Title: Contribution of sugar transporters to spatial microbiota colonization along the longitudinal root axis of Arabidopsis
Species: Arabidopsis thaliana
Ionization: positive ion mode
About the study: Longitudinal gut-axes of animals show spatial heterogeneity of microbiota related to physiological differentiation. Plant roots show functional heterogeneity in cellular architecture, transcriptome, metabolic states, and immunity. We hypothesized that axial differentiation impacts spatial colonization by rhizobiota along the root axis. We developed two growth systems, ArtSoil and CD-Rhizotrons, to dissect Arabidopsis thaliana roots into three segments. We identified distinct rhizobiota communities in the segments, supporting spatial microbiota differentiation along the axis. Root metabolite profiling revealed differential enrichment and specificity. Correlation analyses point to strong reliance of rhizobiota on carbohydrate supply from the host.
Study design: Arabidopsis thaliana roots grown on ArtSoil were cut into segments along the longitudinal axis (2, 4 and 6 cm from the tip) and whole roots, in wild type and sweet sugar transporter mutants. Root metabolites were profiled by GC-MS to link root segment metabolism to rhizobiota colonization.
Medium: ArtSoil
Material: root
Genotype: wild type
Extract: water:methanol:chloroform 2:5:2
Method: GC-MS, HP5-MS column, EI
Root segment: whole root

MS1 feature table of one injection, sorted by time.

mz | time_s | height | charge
113.100 | 563 | 4.6e3 | -
87.048 | 565 | 4.1e3 | -
207.040 | 565 | 1.1e4 | 1
241.091 | 565 | 6.6e3 | -
343.032 | 565 | 5.3e3 | 1
144.054 | 568 | 3.7e3 | -
189.094 | 568 | 1.7e4 | -
132.087 | 568 | 1.4e4 | -
131.040 | 568 | 1.3e4 | -
216.095 | 568 | 1.2e4 | -
133.046 | 568 | 1.1e4 | -
117.045 | 568 | 8.8e3 | -
114.077 | 568 | 7.5e3 | -
190.095 | 568 | 7.0e3 | -
100.025 | 568 | 6.9e3 | -
207.129 | 568 | 4.5e3 | -
72.041 | 568 | 4.0e3 | -
86.045 | 568 | 3.4e3 | -
146.081 | 568 | 3.1e3 | -
118.052 | 568 | 2.9e3 | -
115.007 | 568 | 2.9e3 | -
203.107 | 568 | 2.8e3 | -
306.148 | 569 | 1.6e4 | 1
132.036 | 569 | 7.1e3 | -
163.103 | 569 | 5.5e3 | -
103.022 | 569 | 4.0e3 | -
61.013 | 569 | 3.7e3 | -
217.096 | 569 | 3.7e3 | -
88.060 | 569 | 3.6e3 | -
221.101 | 569 | 3.6e3 | -
103.058 | 569 | 2.9e3 | -
156.126 | 571 | 2.3e4 | 1
221.091 | 571 | 4.6e3 | 1
281.060 | 572 | 3.0e3 | -
141.089 | 575 | 1.6e4 | 1
240.095 | 580 | 3.8e3 | -
221.092 | 581 | 1.0e4 | 1
281.061 | 581 | 4.4e3 | 1
267.009 | 581 | 3.2e3 | -
355.083 | 581 | 3.0e3 | -
